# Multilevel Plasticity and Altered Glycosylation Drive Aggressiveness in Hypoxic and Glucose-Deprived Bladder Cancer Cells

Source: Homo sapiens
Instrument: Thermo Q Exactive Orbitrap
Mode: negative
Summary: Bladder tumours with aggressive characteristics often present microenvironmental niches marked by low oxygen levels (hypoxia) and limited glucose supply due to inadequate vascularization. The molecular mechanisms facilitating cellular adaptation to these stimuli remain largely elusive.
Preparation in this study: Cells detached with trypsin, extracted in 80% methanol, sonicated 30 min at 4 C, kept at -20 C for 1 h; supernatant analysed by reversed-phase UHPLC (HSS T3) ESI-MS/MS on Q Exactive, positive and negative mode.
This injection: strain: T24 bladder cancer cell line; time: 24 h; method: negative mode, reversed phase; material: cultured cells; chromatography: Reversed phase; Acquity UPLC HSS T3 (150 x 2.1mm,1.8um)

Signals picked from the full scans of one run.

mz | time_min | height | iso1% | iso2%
308.9081 | 6.77 | 7.3e4 | - | -
186.8732 | 6.77 | 5.8e4 | - | -
130.9830 | 6.80 | 2.8e5 | - | -
176.9613 | 6.80 | 1.8e5 | - | -
187.8471 | 6.80 | 1.3e5 | - | -
174.9638 | 6.80 | 1.2e5 | - | -
174.9427 | 6.80 | 1.2e5 | - | -
226.9661 | 6.80 | 1.2e5 | - | -
214.8637 | 6.80 | 9.2e4 | - | -
189.8432 | 6.80 | 8.2e4 | - | -
562.3168 | 6.80 | 7.1e4 | - | -
405.8653 | 6.80 | 6.9e4 | - | -
172.1421 | 6.80 | 6.3e4 | - | -
276.8975 | 6.80 | 6.0e4 | - | -
118.9261 | 6.80 | 5.9e4 | - | -
483.3820 | 6.84 | 4.6e5 | - | -
218.9825 | 6.84 | 3.3e5 | - | -
199.1703 | 6.84 | 8.0e4 | - | -
334.8660 | 6.84 | 7.1e4 | - | -
320.9030 | 6.84 | 6.9e4 | - | -
449.8490 | 6.84 | 6.7e4 | - | -
144.1104 | 6.84 | 6.6e4 | - | -
443.2779 | 6.86 | 1.9e5 | - | -
189.8710 | 6.86 | 6.9e4 | - | -
764.5574 | 6.86 | 6.7e4 | - | -
130.9652 | 6.86 | 5.7e4 | - | -
300.8314 | 6.86 | 5.4e4 | - | -
338.8955 | 6.88 | 9.5e4 | - | -
301.0979 | 6.88 | 8.9e4 | - | -
216.8853 | 6.88 | 6.8e4 | - | -
310.9320 | 6.88 | 5.6e4 | - | -
278.9080 | 6.90 | 8.5e4 | - | -
440.8167 | 6.90 | 8.1e4 | - | -
101.0598 | 6.90 | 7.9e4 | - | -
438.8578 | 6.90 | 7.0e4 | - | -
163.9509 | 6.90 | 6.8e4 | - | -
175.8733 | 6.90 | 6.2e4 | - | -
114.0012 | 6.90 | 5.3e4 | - | -
310.8724 | 6.90 | 5.3e4 | - | -
174.9700 | 6.93 | 1.2e5 | - | -
174.9487 | 6.93 | 1.1e5 | - | -
182.8848 | 6.93 | 7.8e4 | - | -
454.8226 | 6.93 | 7.8e4 | - | -
526.3166 | 6.95 | 4.6e5 | - | -
227.0829 | 6.95 | 1.3e5 | - | -
226.9448 | 6.95 | 9.8e4 | - | -
226.9092 | 6.95 | 6.2e4 | - | -
217.0984 | 6.97 | 2.5e5 | - | -
219.8456 | 6.97 | 1.8e5 | - | -
241.1815 | 6.97 | 1.4e5 | - | -
225.1500 | 6.97 | 1.1e5 | - | -
192.9496 | 6.97 | 9.3e4 | - | -
159.0658 | 6.97 | 6.7e4 | - | -
144.1023 | 6.99 | 6.1e5 | - | -
188.0926 | 6.99 | 5.4e5 | - | -
574.2928 | 6.99 | 3.6e5 | - | -
590.2650 | 6.99 | 3.4e5 | - | -
301.2394 | 6.99 | 3.3e5 | - | -
400.3446 | 6.99 | 2.9e5 | - | -
190.8584 | 6.99 | 2.9e5 | - | -
398.3288 | 6.99 | 2.5e5 | - | -
512.3220 | 6.99 | 2.2e5 | - | -
434.3058 | 6.99 | 1.7e5 | - | -
245.8954 | 6.99 | 6.9e4 | - | -
317.8315 | 6.99 | 6.8e4 | - | -
253.1451 | 6.99 | 6.5e4 | - | -
157.8626 | 6.99 | 6.0e4 | - | -
193.9593 | 6.99 | 5.3e4 | - | -
265.8518 | 7.01 | 1.1e5 | - | -
257.2129 | 7.01 | 9.9e4 | - | -
720.5407 | 7.01 | 7.7e4 | - | -
296.8838 | 7.01 | 6.4e4 | - | -
243.8990 | 7.04 | 1.4e5 | - | -
214.8614 | 7.04 | 7.6e4 | - | -
793.5375 | 7.04 | 6.4e4 | - | -
311.8587 | 7.04 | 5.3e4 | - | -
185.0817 | 7.04 | 5.1e4 | - | -
140.9855 | 7.06 | 4.3e5 | - | -
227.1657 | 7.06 | 6.5e4 | - | -
208.0980 | 7.08 | 6.1e5 | - | -
175.9684 | 7.08 | 5.5e5 | - | -
114.9878 | 7.08 | 2.3e5 | - | -
369.8729 | 7.08 | 1.3e5 | - | -
174.9482 | 7.08 | 1.2e5 | - | -
235.9729 | 7.08 | 9.8e4 | - | -
174.9635 | 7.08 | 9.6e4 | - | -
177.9661 | 7.08 | 8.5e4 | - | -
180.8618 | 7.08 | 7.1e4 | - | -
389.8928 | 7.08 | 6.8e4 | - | -
722.4996 | 7.08 | 5.9e4 | - | -
325.8342 | 7.08 | 5.5e4 | - | -
199.1338 | 7.08 | 5.5e4 | - | -
356.9252 | 7.08 | 5.2e4 | - | -
181.9172 | 7.10 | 4.6e5 | - | -
212.8645 | 7.10 | 3.7e5 | - | -
290.9350 | 7.10 | 8.5e4 | - | -
193.8394 | 7.10 | 6.8e4 | - | -
215.8692 | 7.10 | 5.8e4 | - | -
75.0076 | 7.10 | 5.6e4 | - | -
166.0506 | 7.12 | 7.8e4 | - | -
187.8493 | 7.12 | 7.5e4 | - | -
176.8259 | 7.12 | 6.4e4 | - | -
121.9988 | 7.12 | 5.2e4 | - | -
624.2052 | 7.15 | 4.8e5 | 35 | -
592.2678 | 7.15 | 4.6e5 | - | -
670.2117 | 7.15 | 2.5e5 | - | -
152.9025 | 7.15 | 2.5e5 | - | -
638.2600 | 7.15 | 1.6e5 | - | -
187.8714 | 7.15 | 1.3e5 | - | -
600.2050 | 7.17 | 6.2e5 | 37 | -
568.2676 | 7.17 | 6.1e5 | - | -
196.8932 | 7.17 | 5.1e5 | - | -
646.2111 | 7.17 | 3.8e5 | - | -
180.8400 | 7.17 | 3.6e5 | - | -
645.2136 | 7.17 | 2.6e5 | - | -
614.2606 | 7.17 | 2.5e5 | - | -
598.2470 | 7.17 | 2.2e5 | - | -
585.2591 | 7.17 | 1.5e5 | - | -
622.2479 | 7.17 | 1.5e5 | - | -
187.8745 | 7.17 | 1.0e5 | - | -
241.9162 | 7.17 | 9.5e4 | - | -
183.0043 | 7.17 | 9.3e4 | - | -
174.0017 | 7.17 | 7.0e4 | - | -
248.8876 | 7.17 | 6.9e4 | - | -
160.8304 | 7.17 | 6.0e4 | - | -
124.8849 | 7.19 | 1.1e5 | - | -
240.8558 | 7.19 | 1.1e5 | - | -
191.8621 | 7.19 | 7.7e4 | - | -
159.0658 | 7.19 | 6.4e4 | - | -
151.0255 | 7.19 | 5.7e4 | - | -
470.3500 | 7.21 | 6.5e5 | 31 | -
629.3231 | 7.21 | 5.6e5 | 34 | -
602.3039 | 7.21 | 4.2e5 | 28 | 34
528.3103 | 7.21 | 2.4e5 | - | -
243.1971 | 7.21 | 2.3e5 | - | -
742.2919 | 7.21 | 1.9e5 | - | -
758.2644 | 7.21 | 1.5e5 | - | -
178.9201 | 7.21 | 1.4e5 | - | -
250.0563 | 7.21 | 1.3e5 | - | -
327.2550 | 7.21 | 1.2e5 | - | -
127.8805 | 7.21 | 1.0e5 | - | -
115.0756 | 7.21 | 1.0e5 | - | -
257.1765 | 7.21 | 7.5e4 | - | -
211.1341 | 7.21 | 6.4e4 | - | -
718.2915 | 7.23 | 4.6e5 | 29 | -
734.2642 | 7.23 | 3.6e5 | - | -
656.3207 | 7.23 | 3.0e5 | 37 | -
222.8506 | 7.23 | 1.6e5 | - | -
733.2667 | 7.23 | 1.4e5 | - | -
640.2949 | 7.23 | 1.3e5 | - | -
215.1653 | 7.23 | 8.1e4 | - | -
129.0913 | 7.23 | 5.3e4 | - | -
187.8522 | 7.26 | 1.4e5 | - | -
142.8679 | 7.26 | 9.5e4 | - | -
189.8490 | 7.26 | 8.2e4 | - | -
113.0235 | 7.26 | 8.1e4 | - | -
159.0420 | 7.26 | 6.6e4 | - | -
293.1768 | 7.26 | 6.4e4 | - | -
114.0011 | 7.26 | 5.9e4 | - | -
885.5528 | 7.26 | 5.6e4 | - | -
464.2797 | 7.28 | 5.9e5 | 24 | -
176.9609 | 7.28 | 1.5e5 | - | -
293.1405 | 7.30 | 3.0e5 | - | -
393.2510 | 7.30 | 2.1e5 | - | -
338.9199 | 7.30 | 1.0e5 | - | -
177.9660 | 7.30 | 8.1e4 | - | -
171.0659 | 7.30 | 7.1e4 | - | -
292.8919 | 7.30 | 6.7e4 | - | -
465.8213 | 7.30 | 6.3e4 | - | -
211.9468 | 7.30 | 5.6e4 | - | -
387.8602 | 7.30 | 5.5e4 | - | -
164.8740 | 7.30 | 5.4e4 | - | -
189.7881 | 7.30 | 5.3e4 | - | -
199.8496 | 7.32 | 5.3e5 | - | -
278.9083 | 7.32 | 8.4e4 | - | -
318.8919 | 7.32 | 7.3e4 | - | -
195.9391 | 7.32 | 6.6e4 | - | -
214.8719 | 7.32 | 6.1e4 | - | -
360.8414 | 7.32 | 5.2e4 | - | -
120.8980 | 7.32 | 5.0e4 | - | -
315.2550 | 7.34 | 1.0e5 | - | -
235.9729 | 7.34 | 9.8e4 | - | -
186.8731 | 7.34 | 5.2e4 | - | -
174.8287 | 7.37 | 1.8e5 | - | -
239.9142 | 7.37 | 1.6e5 | - | -
314.0788 | 7.39 | 5.1e5 | - | -
229.1449 | 7.39 | 4.5e5 | - | -
317.0701 | 7.39 | 3.7e5 | - | -
315.0761 | 7.39 | 3.6e5 | - | -
297.0480 | 7.39 | 3.0e5 | - | -
91.0210 | 7.39 | 2.4e5 | - | -
279.1611 | 7.39 | 2.3e5 | - | -
318.0881 | 7.39 | 1.6e5 | - | -
316.0733 | 7.39 | 1.6e5 | - | -
324.0317 | 7.39 | 1.5e5 | - | -
285.1204 | 7.39 | 1.4e5 | - | -
431.0565 | 7.39 | 1.3e5 | - | -
245.8953 | 7.39 | 5.5e4 | - | -
286.9771 | 7.41 | 2.2e5 | - | -
214.8761 | 7.41 | 1.6e5 | - | -
269.2495 | 7.41 | 1.5e5 | - | -
187.8533 | 7.41 | 1.2e5 | - | -
237.1172 | 7.41 | 8.8e4 | - | -
174.9678 | 7.41 | 8.7e4 | - | -
535.3539 | 7.41 | 7.7e4 | - | -
208.8720 | 7.41 | 7.4e4 | - | -
788.5478 | 7.41 | 7.0e4 | - | -
181.8528 | 7.41 | 5.8e4 | - | -
354.8682 | 7.41 | 5.5e4 | - | -
510.3217 | 7.43 | 2.7e5 | - | -
672.2277 | 7.43 | 2.5e5 | - | -
611.2746 | 7.43 | 1.6e5 | - | -
189.9273 | 7.43 | 5.6e4 | - | -
656.2544 | 7.45 | 6.5e5 | 31 | -
594.2836 | 7.45 | 4.3e5 | - | -
626.2211 | 7.45 | 3.7e5 | - | -
640.2762 | 7.45 | 1.4e5 | - | -
238.8588 | 7.45 | 1.4e5 | - | -
138.8595 | 7.45 | 1.3e5 | - | -
311.2240 | 7.45 | 1.2e5 | - | -
315.8344 | 7.45 | 1.1e5 | - | -
176.9689 | 7.45 | 7.0e4 | - | -
178.8429 | 7.48 | 4.8e5 | - | -
255.1973 | 7.48 | 8.0e4 | - | -
129.0186 | 7.48 | 6.3e4 | - | -
154.8998 | 7.48 | 5.8e4 | - | -
604.3199 | 7.50 | 5.7e5 | - | -
744.3074 | 7.50 | 2.6e5 | - | -
178.8399 | 7.50 | 2.5e5 | - | -
682.3360 | 7.50 | 2.0e5 | - | -
606.3162 | 7.50 | 1.8e5 | - | -
324.8654 | 7.50 | 6.7e4 | - | -
226.9449 | 7.50 | 6.0e4 | - | -
714.5110 | 7.52 | 1.5e5 | - | -
582.2383 | 7.52 | 1.4e5 | - | -
221.8428 | 7.52 | 1.2e5 | - | -
449.8488 | 7.52 | 7.7e4 | - | -
722.5022 | 7.52 | 7.7e4 | - | -
163.9509 | 7.52 | 7.0e4 | - | -
210.9923 | 7.52 | 5.1e4 | - | -
165.0404 | 7.54 | 6.4e4 | - | -
406.9504 | 7.54 | 5.4e4 | - | -
146.0241 | 7.56 | 6.3e4 | - | -
187.7942 | 7.56 | 5.6e4 | - | -
94.9797 | 7.56 | 5.4e4 | - | -
272.9599 | 7.56 | 5.3e4 | - | -
670.2915 | 7.58 | 3.0e5 | 31 | -
608.3207 | 7.58 | 2.2e5 | - | -
480.3108 | 7.58 | 2.1e5 | - | -
686.2639 | 7.58 | 1.6e5 | - | -
267.8489 | 7.58 | 7.1e4 | - | -
193.8394 | 7.58 | 5.9e4 | - | -
176.8431 | 7.61 | 6.4e5 | - | -
187.8528 | 7.61 | 1.0e5 | - | -
75.0076 | 7.61 | 5.8e4 | - | -
171.8340 | 7.61 | 5.0e4 | - | -
160.8344 | 7.61 | 4.3e4 | - | -
452.3159 | 7.63 | 1.7e5 | - | -
323.2238 | 7.63 | 1.4e5 | - | -
174.9488 | 7.63 | 9.6e4 | - | -
418.8960 | 7.63 | 7.7e4 | - | -
245.8954 | 7.63 | 7.0e4 | - | -
322.9178 | 7.63 | 7.0e4 | - | -
221.0820 | 7.63 | 6.2e4 | - | -
607.3390 | 7.65 | 1.4e5 | - | -
369.8726 | 7.65 | 9.4e4 | - | -
187.8731 | 7.65 | 9.3e4 | - | -
580.3198 | 7.65 | 9.2e4 | - | -
338.8958 | 7.65 | 9.2e4 | - | -
296.8836 | 7.65 | 7.2e4 | - | -
688.4950 | 7.65 | 6.3e4 | - | -
226.9094 | 7.65 | 6.0e4 | - | -
220.8535 | 7.67 | 2.3e5 | - | -
317.8314 | 7.67 | 7.7e4 | - | -
175.9512 | 7.67 | 7.4e4 | - | -
326.8520 | 7.67 | 6.2e4 | - | -
182.9959 | 7.67 | 5.2e4 | - | -
168.8359 | 7.69 | 6.1e5 | - | -
172.8298 | 7.69 | 4.4e5 | - | -
245.9848 | 7.69 | 4.0e5 | - | -
246.8871 | 7.69 | 1.1e5 | - | -
310.9321 | 7.69 | 7.6e4 | - | -
257.2129 | 7.69 | 7.1e4 | - | -
189.8492 | 7.69 | 6.2e4 | - | -
182.9737 | 7.69 | 4.7e4 | - | -
187.1339 | 7.69 | 4.6e4 | - | -
146.9548 | 7.69 | 4.4e4 | - | -
185.8452 | 7.72 | 5.5e5 | - | -
271.2288 | 7.72 | 3.6e5 | 19 | -
176.9603 | 7.72 | 1.4e5 | - | -
263.1661 | 7.72 | 1.2e5 | - | -
187.8697 | 7.72 | 9.0e4 | - | -
311.8770 | 7.72 | 8.0e4 | - | -
192.9495 | 7.72 | 7.4e4 | - | -
222.8994 | 7.72 | 6.3e4 | - | -
158.8462 | 7.74 | 4.7e5 | - | -
187.8428 | 7.74 | 1.0e5 | - | -
174.9637 | 7.74 | 9.4e4 | - | -
715.5147 | 7.74 | 6.9e4 | - | -
112.9885 | 7.74 | 6.6e4 | - | -
171.8883 | 7.74 | 6.5e4 | - | -
308.9080 | 7.74 | 5.2e4 | - | -
764.5257 | 7.74 | 4.8e4 | - | -
163.8390 | 7.76 | 1.9e5 | - | -
208.9610 | 7.76 | 1.8e5 | - | -
389.8930 | 7.76 | 7.0e4 | - | -
208.9536 | 7.78 | 4.9e4 | - | -
144.1024 | 7.80 | 2.8e5 | - | -
188.0926 | 7.80 | 2.2e5 | - | -
602.3246 | 7.80 | 1.8e5 | - | -
329.2709 | 7.80 | 1.7e5 | - | -
426.3606 | 7.80 | 1.6e5 | - | -
243.1608 | 7.80 | 1.2e5 | - | -
489.3565 | 7.80 | 1.0e5 | - | -
723.5212 | 7.80 | 6.2e4 | - | -
201.1133 | 7.80 | 5.5e4 | - | -
203.0048 | 7.80 | 5.1e4 | - | -
168.8752 | 7.80 | 4.8e4 | - | -
374.9862 | 7.80 | 4.5e4 | - | -
530.3038 | 7.83 | 5.7e5 | 30 | 28
670.2909 | 7.83 | 2.5e5 | - | -
608.3207 | 7.83 | 1.7e5 | - | -
180.9233 | 7.83 | 1.0e5 | - | -
112.9887 | 7.83 | 6.0e4 | - | -
765.5613 | 7.83 | 4.4e4 | - | -
749.5811 | 7.85 | 2.1e5 | - | -
125.8834 | 7.85 | 1.4e5 | - | -
219.1757 | 7.85 | 9.6e4 | - | -
144.1104 | 7.85 | 6.1e4 | - | -
235.9957 | 7.85 | 4.7e4 | - | -
541.2924 | 7.87 | 1.6e5 | - | -
171.8707 | 7.87 | 1.4e5 | - | -
406.9502 | 7.87 | 5.6e4 | - | -
124.8849 | 7.87 | 5.1e4 | - | -
344.9579 | 7.87 | 5.0e4 | - | -
608.2540 | 7.89 | 5.8e5 | - | -
546.2834 | 7.89 | 4.5e5 | - | -
578.2206 | 7.89 | 2.4e5 | - | -
623.2295 | 7.89 | 1.7e5 | - | -
563.2740 | 7.89 | 1.7e5 | - | -
281.2490 | 7.89 | 1.5e5 | - | -
182.8370 | 7.89 | 6.8e4 | - | -
182.9213 | 7.91 | 1.0e5 | - | -
257.2130 | 7.91 | 8.1e4 | - | -
173.9572 | 7.91 | 5.0e4 | - | -
101.0598 | 7.91 | 5.0e4 | - | -
158.0270 | 7.91 | 4.9e4 | - | -
112.9885 | 7.91 | 4.8e4 | - | -
506.3268 | 7.94 | 2.7e5 | - | -
552.3119 | 7.94 | 2.2e5 | - | -
156.0297 | 7.94 | 1.9e5 | - | -
712.2805 | 7.94 | 1.8e5 | - | -
711.2827 | 7.94 | 1.5e5 | - | -
764.2947 | 7.94 | 5.6e4 | - | -
696.3071 | 7.96 | 5.6e5 | 34 | -
634.3362 | 7.96 | 4.4e5 | 31 | -
129.9750 | 7.96 | 4.0e5 | - | -
558.3158 | 7.96 | 3.9e5 | 31 | -
590.3485 | 7.96 | 3.3e5 | - | -
680.3291 | 7.96 | 1.6e5 | - | -
618.3109 | 7.96 | 1.4e5 | - | -
713.2979 | 7.96 | 1.0e5 | - | -
610.3749 | 7.96 | 1.0e5 | - | -
686.2781 | 7.96 | 9.2e4 | - | -
309.2810 | 7.96 | 8.7e4 | - | -
498.3821 | 7.96 | 8.5e4 | - | -
651.3278 | 7.96 | 8.4e4 | - | -
618.3618 | 7.96 | 6.4e4 | - | -
185.0816 | 7.96 | 5.8e4 | - | -
210.9923 | 7.96 | 5.1e4 | - | -
128.0346 | 7.96 | 4.5e4 | - | -
160.8348 | 7.96 | 4.5e4 | - | -
165.0405 | 7.98 | 8.0e4 | - | -
175.9512 | 7.98 | 6.3e4 | - | -
201.0325 | 7.98 | 5.5e4 | - | -
221.0822 | 7.98 | 4.5e4 | - | -
451.1528 | 8.00 | 2.4e5 | - | -
554.3483 | 8.00 | 9.9e4 | - | -
174.9637 | 8.02 | 6.9e4 | - | -
208.9537 | 8.02 | 5.5e4 | - | -
112.9885 | 8.02 | 5.5e4 | - | -
478.3314 | 8.05 | 2.6e5 | 30 | -
176.8259 | 8.05 | 6.5e4 | - | -
296.8830 | 8.05 | 5.3e4 | - | -
187.8724 | 8.05 | 5.3e4 | - | -
209.8339 | 8.05 | 5.1e4 | - | -
356.9257 | 8.05 | 4.8e4 | - | -
99.0078 | 8.05 | 4.5e4 | - | -
269.2131 | 8.07 | 4.9e5 | 20 | -
243.1608 | 8.07 | 1.8e5 | - | -
658.2706 | 8.07 | 1.6e5 | - | -
746.5161 | 8.07 | 7.5e4 | - | -
172.1421 | 8.07 | 5.4e4 | - | -
127.0393 | 8.07 | 4.8e4 | - | -
438.3005 | 8.09 | 5.6e5 | - | -
185.1546 | 8.09 | 1.6e5 | - | -
315.1137 | 8.09 | 1.6e5 | - | -
146.9703 | 8.09 | 5.4e4 | - | -
130.0502 | 8.09 | 4.9e4 | - | -
294.9833 | 8.09 | 4.3e4 | - | -
